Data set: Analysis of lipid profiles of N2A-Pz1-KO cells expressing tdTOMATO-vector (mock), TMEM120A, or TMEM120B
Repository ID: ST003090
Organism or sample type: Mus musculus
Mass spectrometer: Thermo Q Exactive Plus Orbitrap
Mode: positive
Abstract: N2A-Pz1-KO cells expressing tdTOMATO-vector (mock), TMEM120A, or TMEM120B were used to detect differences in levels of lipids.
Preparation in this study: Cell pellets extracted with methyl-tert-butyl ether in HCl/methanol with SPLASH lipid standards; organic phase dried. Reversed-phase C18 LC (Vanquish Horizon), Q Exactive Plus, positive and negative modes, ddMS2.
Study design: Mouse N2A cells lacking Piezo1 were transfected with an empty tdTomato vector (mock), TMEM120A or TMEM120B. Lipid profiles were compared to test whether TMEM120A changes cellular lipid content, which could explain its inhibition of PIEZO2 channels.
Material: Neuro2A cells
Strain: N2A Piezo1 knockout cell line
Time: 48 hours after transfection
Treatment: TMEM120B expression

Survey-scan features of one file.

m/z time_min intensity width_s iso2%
690.506 13.39 4.4e6 12 -
536.165 13.42 1.3e6 9 -
819.629 13.44 1.2e6 12 -
714.540 13.44 9.4e5 11 -
770.568 13.44 8.3e5 20 -
782.568 13.44 2.2e7 12 -
720.553 13.44 5.3e6 15 -
764.520 13.44 3.6e6 11 13
766.572 13.45 1.5e6 14 -
692.558 13.47 3.6e7 10 10
832.584 13.47 5.9e6 10 -
820.605 13.47 1.3e6 16 -
753.612 13.48 4.3e7 11 12
808.583 13.48 2.5e7 11 -
716.522 13.48 7.8e6 12 -
818.625 13.48 2.2e6 13 -
776.578 13.48 1.7e6 12 -
742.574 13.48 1.4e6 11 13
746.568 13.49 2.1e7 11 13
740.521 13.49 7.7e6 10 10
752.606 13.49 3.0e6 10 -
862.615 13.49 9.6e5 12 -
717.525 13.51 3.4e6 12 -
775.594 13.51 1.3e6 12 -
724.526 13.51 9.0e5 9 9
842.590 13.51 8.7e5 12 -
836.600 13.52 4.9e6 14 15
369.351 13.52 2.8e6 11 -
775.311 13.52 8.7e5 9 -
660.307 13.53 2.7e6 8 6
784.583 13.54 4.0e7 11 -
746.285 13.54 1.5e6 8 -
677.334 13.54 1.2e6 8 -
787.593 13.54 1.1e6 10 -
731.605 13.55 1.4e7 9 11
834.599 13.55 4.4e6 24 -
790.537 13.55 4.0e6 10 21
768.542 13.55 1.4e6 10 -
718.573 13.56 8.2e7 9 -
832.262 13.56 1.0e7 7 5
721.582 13.56 1.6e6 9 -
740.555 13.57 2.1e6 9 -
854.244 13.57 1.5e6 6 -
711.566 13.57 9.5e5 10 -
796.582 13.57 8.9e5 11 -
720.580 13.58 8.8e6 9 -
309.314 13.58 1.2e6 9 -
734.568 13.59 1.2e8 9 12
766.536 13.59 1.2e7 11 -
772.583 13.59 1.1e7 10 13
849.289 13.59 5.8e6 7 4
756.550 13.59 3.3e6 6 -
818.589 13.59 2.9e6 10 -
816.607 13.59 1.7e6 6 -
794.625 13.60 3.7e7 9 13
792.588 13.61 2.9e6 9 -
742.537 13.61 2.8e6 19 -
734.965 13.62 1.7e6 7 -
758.625 13.63 1.1e6 10 -
746.595 13.64 2.5e6 14 -
706.573 13.64 1.6e6 13 15
768.588 13.66 8.3e6 12 12
676.526 13.66 1.6e6 9 -
744.589 13.67 2.3e7 15 -
771.573 13.67 1.8e6 6 -
820.640 13.69 1.3e7 12 15
757.621 13.69 2.2e6 10 -
760.584 13.70 5.1e8 12 12
538.519 13.70 8.5e6 10 7
750.543 13.70 1.6e6 12 15
844.604 13.70 1.4e6 12 -
818.605 13.70 9.0e5 10 -
520.508 13.70 1.9e6 10 -
1194.816 13.71 9.8e5 12 -
861.703 13.73 3.1e6 7 19
798.598 13.73 1.1e6 17 -
763.309 13.74 2.1e6 11 -
847.689 13.74 1.5e6 9 17
794.604 13.75 5.6e6 13 -
732.589 13.76 4.7e6 11 -
726.542 13.76 3.9e6 13 -
798.255 13.76 9.5e5 11 -
760.301 13.76 3.3e8 12 5
777.326 13.76 1.5e8 12 -
784.289 13.76 1.1e6 12 -
785.083 13.76 9.6e5 7 -
820.357 13.77 9.6e6 12 -
530.477 13.77 1.1e6 10 -
610.183 13.78 2.2e6 10 32
790.610 13.78 1.1e6 13 -
788.605 13.79 3.1e7 13 -
719.540 13.79 6.1e6 13 -
778.330 13.80 4.7e7 12 2
782.282 13.80 1.8e7 13 -
821.361 13.80 3.4e6 12 -
748.585 13.80 3.0e6 14 12
822.619 13.81 1.0e6 19 -
786.599 13.82 2.3e8 13 -
810.599 13.82 1.6e7 15 -
789.608 13.82 6.0e6 13 -
702.542 13.82 1.6e6 12 -
718.537 13.83 1.4e7 13 -
846.656 13.84 2.1e6 13 -
720.544 13.84 1.6e6 10 -
805.358 13.84 1.1e6 14 -
887.719 13.85 1.5e6 10 -
932.256 13.85 1.1e6 8 -
770.604 13.86 8.2e6 16 12
556.493 13.86 1.1e6 12 -
792.552 13.87 1.1e7 11 12
837.618 13.87 3.0e6 12 -
742.572 13.87 1.4e6 11 -
720.589 13.88 6.8e7 11 12
758.605 13.88 2.0e6 13 -
768.552 13.89 2.5e7 11 13
744.553 13.89 2.1e7 13 -
774.599 13.89 1.4e7 11 13
753.561 13.89 1.6e6 13 -
838.622 13.89 9.4e5 9 -
836.615 13.90 5.8e6 12 -
790.536 13.90 1.0e6 9 -
788.331 13.91 1.7e6 9 -
800.615 13.93 6.3e6 11 -
752.558 13.93 3.5e6 13 -
750.616 13.93 8.5e5 11 -
812.615 13.94 1.8e7 14 15
921.355 13.94 9.1e5 10 -
746.605 13.96 2.4e8 11 12
860.294 13.96 6.0e7 10 6
795.571 13.96 3.6e6 12 -
877.320 13.96 2.9e7 9 7
759.636 13.97 6.6e6 11 13
882.275 13.97 3.9e6 9 8
920.351 13.97 2.2e6 9 -
525.535 13.98 7.0e6 9 9
729.562 13.98 1.2e6 11 -
796.574 13.98 1.2e6 10 -
762.599 14.00 3.6e7 11 11
794.568 14.00 7.0e6 13 -
801.618 14.00 3.4e6 11 -
772.620 14.01 6.3e7 13 12
822.656 14.01 1.1e7 11 14
820.620 14.01 1.5e6 20 -
728.558 14.02 2.2e6 11 -
846.620 14.02 1.9e6 17 -
706.564 14.02 1.3e6 10 -
684.202 14.02 8.8e5 8 -
872.636 14.03 8.4e5 14 -
704.558 14.04 1.1e7 12 -
734.605 14.04 1.8e6 12 14
311.330 14.04 1.6e6 11 -
796.619 14.05 5.8e6 13 -
785.652 14.05 4.4e6 13 -
720.555 14.05 8.3e5 9 -
788.615 14.06 2.7e8 13 14
848.672 14.08 4.0e6 12 -
766.579 14.08 3.1e6 11 -
736.542 14.08 1.0e6 12 -
664.456 14.08 1.9e7 11 -
685.434 14.08 1.1e6 11 -
680.479 14.10 1.1e7 11 11
663.452 14.11 4.3e7 11 -
750.557 14.11 1.4e7 12 -
770.568 14.11 9.1e6 12 -
665.459 14.11 5.1e6 11 -
822.635 14.11 1.6e6 13 -
764.573 14.12 2.1e7 12 -
754.573 14.12 6.5e6 12 -
811.667 14.12 4.2e6 13 15
838.631 14.12 3.0e6 15 -
849.675 14.12 2.0e6 13 -
778.573 14.12 1.6e6 11 -
977.314 14.13 2.0e6 11 -
566.550 14.13 1.8e6 11 9
746.569 14.15 3.1e7 13 11
730.573 14.15 6.3e6 15 11
558.508 14.15 6.1e6 10 -
760.620 14.15 5.6e6 13 -
960.287 14.15 3.3e6 11 9
755.577 14.15 3.0e6 12 -
708.510 14.16 1.2e6 13 15
814.630 14.17 6.1e7 13 -
796.583 14.17 4.0e6 12 16
817.639 14.17 1.8e6 13 -
780.589 14.17 1.7e6 13 -
523.471 14.17 9.9e5 11 -
773.651 14.21 9.5e5 11 -
799.667 14.21 1.6e6 13 17
864.647 14.21 9.2e5 9 -
786.636 14.22 1.2e6 13 -
781.592 14.22 8.7e5 14 -
584.524 14.23 8.6e6 10 8
802.630 14.23 4.6e6 12 12
798.636 14.24 3.9e6 14 -
748.620 14.26 5.2e7 12 12
840.646 14.26 4.0e6 14 -
875.655 14.26 1.3e6 17 -
772.585 14.27 6.5e6 12 -
874.651 14.28 2.5e6 16 -
751.630 14.29 1.1e6 12 -
774.636 14.30 1.1e8 13 13
706.574 14.30 1.1e6 13 -
565.566 14.30 8.9e5 10 -
610.539 14.31 5.3e6 12 -
756.590 14.33 2.8e6 13 -
787.667 14.34 1.1e7 13 14
777.645 14.34 3.0e6 12 -
611.543 14.34 2.1e6 12 -
828.646 14.35 1.4e6 15 -
784.665 14.35 1.1e6 12 -
757.593 14.36 1.4e6 15 -
732.589 14.37 1.6e7 12 11
850.688 14.39 1.3e6 11 -
824.651 14.39 9.8e5 13 -
605.584 14.40 4.3e6 11 -
782.604 14.40 1.2e6 13 -
813.683 14.40 2.2e7 14 -
800.651 14.40 1.1e7 15 -
798.600 14.40 1.2e6 14 -
762.636 14.40 1.0e6 12 14
816.646 14.41 4.0e7 13 -
791.635 14.41 2.8e6 13 -
660.555 14.41 1.9e6 11 -
819.655 14.41 1.3e6 11 -
876.703 14.41 8.7e5 13 -
810.680 14.42 1.0e6 12 -
818.652 14.46 5.8e6 13 -
646.597 14.46 2.6e6 16 -
594.581 14.46 2.3e6 11 -
636.555 14.46 2.1e6 14 -
759.608 14.46 2.0e6 13 -
788.651 14.47 2.0e6 13 -
842.662 14.48 1.6e7 13 -
758.605 14.48 3.5e6 13 -
466.425 14.48 1.4e6 14 6
647.600 14.48 1.1e6 16 -
552.506 14.48 1.0e6 9 -
587.543 14.49 6.7e6 10 -
527.503 14.49 3.0e6 11 -
774.601 14.49 2.6e6 12 -
591.495 14.49 9.0e5 10 -
509.492 14.51 1.2e6 11 -
586.540 14.52 1.7e7 10 -
551.503 14.52 2.6e6 10 -
608.561 14.52 1.7e6 11 -
528.506 14.52 1.1e6 11 -
801.619 14.52 8.9e5 12 -
801.683 14.53 2.6e6 13 -
620.597 14.53 2.0e6 10 10
672.613 14.53 1.5e6 11 -
588.546 14.53 1.3e6 10 -
826.667 14.53 8.7e5 16 -
640.587 14.53 8.3e5 6 -
313.273 14.53 2.5e6 11 -
544.529 14.53 1.8e6 10 8
800.616 14.54 1.7e6 13 -
647.616 14.54 1.1e6 10 -
612.555 14.55 3.0e7 10 9
577.519 14.55 2.2e6 11 9
617.511 14.55 1.7e6 10 -
595.529 14.55 8.8e5 10 -
646.612 14.57 2.5e6 10 -
553.518 14.58 1.5e6 13 -
830.662 14.59 1.0e6 11 -
776.652 14.59 1.2e7 13 13
868.678 14.59 2.1e6 13 -
339.289 14.59 1.4e6 11 -
638.571 14.60 1.7e7 11 8
664.576 14.60 8.8e5 6 -
570.545 14.62 2.0e6 12 -
662.571 14.63 8.4e6 11 -
508.545 14.63 9.9e5 11 -
603.534 14.64 9.7e5 12 -
802.667 14.65 2.1e7 13 14
812.696 14.65 2.4e6 11 14
643.526 14.65 1.1e6 10 -
760.620 14.67 6.8e6 11 11
815.699 14.68 1.9e7 13 15
828.683 14.68 2.8e6 12 -
819.666 14.68 2.0e6 12 -
596.561 14.68 9.9e5 11 -
688.587 14.68 9.3e5 11 -
638.691 14.68 8.2e5 10 -
537.571 14.69 3.4e6 10 8
786.636 14.69 1.3e6 13 -
626.571 14.70 1.0e6 12 -
844.677 14.73 1.7e7 13 -
548.503 14.73 1.2e7 11 8
622.612 14.73 4.6e6 10 11
639.591 14.73 9.0e5 14 -
674.628 14.74 3.3e6 16 12
679.584 14.74 1.0e6 15 -
870.693 14.76 9.7e6 15 -
802.632 14.76 1.8e6 12 13
822.673 14.76 8.5e5 13 -
494.456 14.78 1.4e6 13 6
636.592 14.79 1.6e6 12 -
664.587 14.79 5.5e6 11 -
630.617 14.79 1.4e6 11 10
614.571 14.80 1.4e7 10 9
555.534 14.80 1.1e7 11 7
648.628 14.80 1.0e7 11 10
852.646 14.80 1.3e6 13 -
537.524 14.81 4.4e6 11 7
313.273 14.81 2.1e6 12 -
579.534 14.81 1.8e6 10 -
665.590 14.82 2.6e6 11 -
700.644 14.82 8.9e5 12 -
529.461 14.84 9.5e5 12 -
645.542 14.84 9.4e5 11 -
690.602 14.85 8.4e5 12 -
572.561 14.85 7.7e6 10 8
640.587 14.86 2.1e7 10 10
581.550 14.86 5.6e6 11 9
605.550 14.86 1.7e6 10 -
341.305 14.86 1.2e6 13 -
896.710 14.86 1.1e6 17 -
636.628 14.86 1.1e6 9 -
858.693 14.86 1.0e6 14 -
598.576 14.87 8.7e6 10 7
997.625 14.87 2.2e6 9 15
563.539 14.87 1.9e6 10 -
789.655 14.89 8.7e5 13 -
804.683 14.91 4.7e6 14 15
666.602 14.93 7.6e6 11 9
830.699 14.93 6.1e6 14 -
536.576 14.93 2.0e6 10 -
788.652 14.93 1.8e6 12 -
856.714 14.93 1.1e6 13 -
624.592 14.94 2.3e6 12 7
565.602 14.98 1.5e7 10 8
846.693 14.98 5.8e6 13 -
666.722 14.98 4.5e6 13 -
652.707 14.98 3.6e6 11 12
560.576 14.99 6.3e6 12 9
632.633 14.99 1.6e6 10 -
650.644 15.01 1.0e7 11 -
847.697 15.01 2.9e6 15 -
830.664 15.01 1.5e6 13 -
607.565 15.03 9.4e5 19 -
872.709 15.04 1.9e7 15 17
630.602 15.04 2.3e6 10 9
586.591 15.04 1.8e6 12 9
642.602 15.05 4.6e6 10 -
898.724 15.05 4.0e6 15 -
604.529 15.05 1.7e6 10 -
656.618 15.07 9.8e5 11 -
643.606 15.08 2.0e6 10 -
648.607 15.08 8.7e5 11 36
583.565 15.09 1.0e7 11 9
565.555 15.09 4.1e6 11 9
668.618 15.10 4.9e6 10 10
609.581 15.10 3.1e6 11 10
600.592 15.11 8.6e6 10 9
591.570 15.13 1.0e6 11 -
694.633 15.14 1.8e6 11 11
832.715 15.15 1.9e6 14 -
680.738 15.15 1.1e6 11 13
626.607 15.16 5.9e6 10 -
579.618 15.16 2.2e6 10 9
858.730 15.17 1.5e6 14 -
652.623 15.23 9.4e5 12 -
900.740 15.25 6.0e6 15 16
588.607 15.25 4.3e6 11 10
647.458 15.25 4.0e6 10 -
754.649 15.25 2.1e6 10 17
875.728 15.25 1.4e6 15 -
658.634 15.28 3.6e6 10 -
565.910 15.28 9.4e5 457 -
338.341 15.30 1.4e6 468 -
369.351 15.30 2.5e6 15 -
926.756 15.30 1.8e6 16 -
612.600 15.30 1.5e6 11 -
593.941 15.30 9.0e5 469 -
670.634 15.31 2.7e6 10 11
593.586 15.32 1.2e6 12 10
696.649 15.33 3.7e6 11 10
611.597 15.33 3.3e6 11 -
628.623 15.36 3.6e6 10 10
637.612 15.37 1.4e6 11 -
722.665 15.37 1.4e6 10 -
654.639 15.38 2.5e6 11 7
852.728 15.48 1.0e6 10 -
928.772 15.50 2.2e6 17 20
698.665 15.55 3.8e6 10 12
954.787 15.55 1.2e6 17 -
639.628 15.55 1.6e6 11 10
686.665 15.55 1.5e6 10 13
724.680 15.57 2.9e6 10 10
656.654 15.61 1.7e6 10 10
682.670 15.63 1.1e6 11 -
796.631 15.65 9.0e5 10 8
840.685 15.67 1.1e6 11 18
812.654 15.68 1.4e7 10 18
795.628 15.68 1.5e6 10 -
817.609 15.68 1.4e6 10 18
690.581 15.68 1.1e6 10 -
882.732 15.68 9.2e5 10 21
956.803 15.76 1.4e6 18 -
726.696 15.81 1.6e6 10 14
